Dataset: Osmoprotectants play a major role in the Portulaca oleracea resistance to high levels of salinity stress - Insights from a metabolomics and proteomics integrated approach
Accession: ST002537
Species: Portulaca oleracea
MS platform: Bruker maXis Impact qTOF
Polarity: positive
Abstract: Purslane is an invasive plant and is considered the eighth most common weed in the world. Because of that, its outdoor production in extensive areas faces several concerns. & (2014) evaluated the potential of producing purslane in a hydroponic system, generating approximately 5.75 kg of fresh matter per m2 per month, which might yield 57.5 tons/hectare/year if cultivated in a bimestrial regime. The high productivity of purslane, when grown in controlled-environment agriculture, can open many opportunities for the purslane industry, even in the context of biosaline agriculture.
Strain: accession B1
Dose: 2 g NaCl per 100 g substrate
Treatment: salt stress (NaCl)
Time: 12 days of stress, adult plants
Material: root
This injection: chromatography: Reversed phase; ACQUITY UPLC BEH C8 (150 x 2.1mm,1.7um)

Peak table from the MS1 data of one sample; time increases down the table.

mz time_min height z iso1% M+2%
202.0 17.22 1.8e3 - - -
151.9 17.23 2.2e3 - - -
167.0 17.23 2.1e3 - - -
313.9 17.23 1.8e3 - - -
190.0 17.23 2.3e3 - - -
149.0 17.24 2.2e3 - - -
150.9 17.24 1.7e3 - - -
284.8 17.25 1.4e3 - - -
149.0 17.26 1.6e3 - - -
157.0 17.27 1.5e3 - - -
161.0 17.27 1.5e3 - - -
231.9 17.28 1.7e3 - - -
213.9 17.29 2.0e3 - - -
202.0 17.30 1.3e3 - - -
200.0 17.30 2.1e3 - - -
115.0 17.32 1.9e3 - - -
275.9 17.32 1.9e3 - - -
185.0 17.32 1.4e3 - - -
149.9 17.33 1.5e3 - - -
113.0 17.35 1.6e3 - - -
225.1 17.35 1.4e3 - - -
161.0 17.35 1.9e3 - - -
305.9 17.36 2.2e3 - - -
295.9 17.36 2.2e3 - - -
277.9 17.36 1.2e3 - - -
202.0 17.37 1.6e3 - - -
158.0 17.37 1.7e3 - - -
162.0 17.37 1.1e3 - - -
149.0 17.38 2.1e3 - - -
280.9 17.38 1.6e3 - - -
179.0 17.39 1.6e3 - - -
246.9 17.40 2.0e3 - - -
103.1 17.40 1.4e3 - - -
295.9 17.40 2.2e3 - - -
338.0 17.41 2.2e3 - - -
426.8 17.41 2.0e3 - - -
276.9 17.42 2.4e3 - - -
184.0 17.42 1.5e3 - - -
282.9 17.42 1.3e3 - - -
112.0 17.43 1.5e3 - - -
287.9 17.43 2.0e3 - - -
194.1 17.44 1.7e3 - - -
154.0 17.46 1.8e3 - - -
471.8 17.46 1.0e3 - - -
106.0 17.46 2.2e3 - - -
161.0 17.46 1.4e3 - - -
184.0 17.47 1.3e3 - - -
200.0 17.48 1.7e3 - - -
115.0 17.50 1.4e3 - - -
183.0 17.50 2.2e3 - - -
275.9 17.51 1.5e3 - - -
154.0 17.53 1.3e3 - - -
200.0 17.57 1.2e3 - - -
149.0 17.58 1.6e3 - - -
161.0 17.60 1.4e3 - - -
225.1 17.60 1.6e3 - - -
94.0 17.61 1.4e3 - - -
119.0 17.62 1.5e3 - - -
144.0 17.63 1.6e3 - - -
183.0 17.63 1.9e3 - - -
98.0 17.65 2.2e3 - - -
96.5 17.66 1.6e3 - - -
119.1 17.70 1.4e3 - - -
143.0 17.71 1.6e3 - - -
164.0 17.72 1.8e3 - - -
95.0 17.76 1.1e3 - - -
96.5 17.78 1.3e3 - - -
105.0 17.78 1.7e3 - - -
119.1 17.79 1.5e3 - - -
98.0 17.79 1.2e3 - - -
105.0 17.81 1.6e3 - - -
149.0 17.82 1.4e3 - - -
98.0 17.85 1.3e3 - - -
96.5 17.86 1.9e3 - - -
119.1 17.86 1.4e3 - - -
119.1 17.88 1.4e3 - - -
105.0 17.89 1.6e3 - - -
196.0 17.89 1.4e3 - - -
146.0 17.93 1.5e3 - - -
105.0 17.94 1.8e3 - - -
90.9 18.01 1.2e3 - - -
119.1 18.06 1.8e3 - - -
178.0 18.06 1.9e3 - - -
99.5 18.07 1.7e3 - - -
172.0 18.11 1.4e3 - - -
108.5 18.12 1.4e3 - - -
96.5 18.14 1.7e3 - - -
204.0 18.18 1.1e3 - - -
105.0 18.19 1.6e3 - - -
187.0 18.21 1.3e3 - - -
95.5 18.27 1.6e3 - - -
105.0 18.29 1.7e3 - - -
119.1 18.34 1.6e3 - - -
96.5 18.35 1.5e3 - - -
178.0 18.41 1.2e3 - - -
119.1 18.43 1.5e3 - - -
107.0 18.47 1.4e3 - - -
119.1 18.52 1.5e3 - - -
97.0 18.52 1.4e3 - - -
135.9 18.60 1.5e3 - - -
